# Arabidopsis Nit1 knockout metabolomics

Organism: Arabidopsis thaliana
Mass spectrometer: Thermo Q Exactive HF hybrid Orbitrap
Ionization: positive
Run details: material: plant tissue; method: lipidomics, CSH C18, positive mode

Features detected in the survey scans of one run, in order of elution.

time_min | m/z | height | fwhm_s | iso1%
0.39 | 187.0571 | 8.6e5 | 2 | -
0.39 | 138.0915 | 7.4e5 | 4 | -
0.39 | 442.7696 | 6.0e5 | 1 | -
0.39 | 325.8439 | 5.3e5 | 1 | -
0.39 | 186.0362 | 5.3e5 | 2 | -
0.39 | 209.0524 | 4.4e5 | 3 | -
0.39 | 141.0661 | 3.9e5 | 1 | -
0.39 | 164.0741 | 3.5e5 | 1 | -
0.40 | 240.8664 | 3.3e6 | 2 | -
0.40 | 168.0256 | 2.9e6 | 2 | -
0.40 | 416.9989 | 2.6e6 | 2 | -
0.40 | 341.8181 | 1.5e6 | 2 | -
0.40 | 141.9130 | 1.3e6 | 1 | -
0.40 | 126.9990 | 1.3e6 | 2 | -
0.40 | 254.1614 | 1.2e6 | 2 | -
0.40 | 364.0834 | 1.0e6 | 2 | -
0.40 | 145.0096 | 8.4e5 | 2 | -
0.40 | 307.1770 | 6.6e5 | 2 | -
0.40 | 517.9502 | 6.6e5 | 2 | -
0.40 | 351.1060 | 6.0e5 | 2 | -
0.40 | 538.1328 | 5.8e5 | 2 | -
0.40 | 393.1347 | 5.6e5 | 3 | -
0.40 | 241.1548 | 4.6e5 | 2 | -
0.40 | 401.0249 | 4.4e5 | 2 | -
0.40 | 160.1083 | 3.8e5 | 2 | -
0.40 | 418.9968 | 3.6e5 | 2 | -
0.41 | 236.9050 | 4.0e6 | 2 | -
0.41 | 170.0664 | 3.7e6 | 2 | 11
0.41 | 223.8762 | 2.6e6 | 2 | -
0.41 | 307.8376 | 1.7e6 | 2 | -
0.41 | 238.9029 | 1.2e6 | 2 | -
0.41 | 234.1255 | 9.4e5 | 2 | -
0.41 | 145.1449 | 8.8e5 | 2 | -
0.41 | 173.1399 | 8.6e5 | 2 | -
0.41 | 152.0359 | 8.5e5 | 3 | -
0.41 | 150.0776 | 6.8e5 | 2 | -
0.41 | 222.9884 | 6.6e5 | 2 | -
0.41 | 253.8953 | 6.0e5 | 2 | -
0.41 | 201.0889 | 5.8e5 | 2 | -
0.41 | 132.1264 | 5.7e5 | 2 | -
0.41 | 254.0433 | 4.8e5 | 2 | -
0.41 | 169.0460 | 4.6e5 | 2 | -
0.41 | 265.0154 | 4.6e5 | 2 | -
0.41 | 291.1816 | 3.9e5 | 2 | -
0.41 | 189.0526 | 1.0e6 | 2 | -
0.41 | 156.0422 | 9.5e5 | 2 | -
0.41 | 252.8826 | 7.6e5 | 2 | -
0.41 | 233.0791 | 7.2e5 | 2 | -
0.41 | 132.1020 | 7.2e5 | 3 | -
0.41 | 188.1760 | 7.1e5 | 2 | -
0.41 | 148.1141 | 6.3e5 | 2 | -
0.41 | 202.0299 | 4.6e5 | 2 | -
0.41 | 188.0769 | 4.0e5 | 2 | -
0.41 | 189.1598 | 3.9e5 | 1 | -
0.42 | 125.9864 | 3.1e6 | 2 | -
0.42 | 166.0864 | 2.6e6 | 4 | 8
0.42 | 167.0129 | 2.4e6 | 3 | -
0.42 | 229.0376 | 1.6e6 | 2 | -
0.42 | 184.0033 | 8.1e5 | 2 | -
0.42 | 335.1107 | 7.9e5 | 3 | -
0.42 | 275.0431 | 7.7e5 | 3 | -
0.42 | 195.1229 | 6.3e5 | 3 | -
0.42 | 186.0441 | 6.1e5 | 3 | -
0.42 | 142.9766 | 5.6e5 | 3 | -
0.42 | 170.0812 | 5.4e5 | 3 | -
0.42 | 129.0370 | 5.2e5 | 3 | -
0.42 | 139.0503 | 4.9e5 | 3 | -
0.42 | 305.0637 | 3.7e5 | 2 | -
0.42 | 136.0619 | 3.6e5 | 2 | -
0.42 | 147.0475 | 3.5e5 | 4 | -
0.43 | 245.0060 | 2.1e6 | 2 | -
0.43 | 160.0792 | 1.2e6 | 3 | -
0.43 | 145.0174 | 3.8e5 | 3 | -
0.43 | 143.9969 | 3.6e5 | 3 | -
0.44 | 200.0741 | 1.2e6 | 3 | -
0.44 | 205.0974 | 4.1e5 | 6 | -
0.44 | 168.0656 | 3.7e5 | 2 | -
0.44 | 256.1027 | 3.5e5 | 2 | -
0.44 | 323.0894 | 2.0e6 | 2 | -
0.44 | 344.0535 | 2.0e6 | 3 | 14
0.44 | 319.1156 | 2.0e6 | 2 | -
0.44 | 259.0482 | 1.8e6 | 3 | -
0.44 | 389.1576 | 1.1e6 | 3 | -
0.44 | 387.1418 | 7.4e5 | 4 | -
0.44 | 316.2121 | 7.1e5 | 3 | -
0.44 | 173.0576 | 6.0e5 | 2 | -
0.44 | 317.1006 | 4.9e5 | 3 | -
0.44 | 423.1417 | 4.9e5 | 2 | -
0.44 | 432.1867 | 4.9e5 | 3 | -
0.44 | 298.0971 | 4.2e5 | 2 | -
0.44 | 150.0552 | 4.1e5 | 3 | -
0.44 | 437.1216 | 4.0e5 | 3 | -
0.44 | 323.0533 | 3.8e5 | 3 | -
0.44 | 483.1078 | 3.5e5 | 2 | -
0.45 | 207.1382 | 4.1e6 | 2 | 13
0.45 | 172.1333 | 4.0e6 | 2 | 11
0.45 | 335.1604 | 3.7e6 | 2 | 19
0.45 | 559.2886 | 3.4e6 | 2 | 27
0.45 | 409.1627 | 3.0e6 | 2 | 21
0.45 | 188.1105 | 2.1e6 | 2 | -
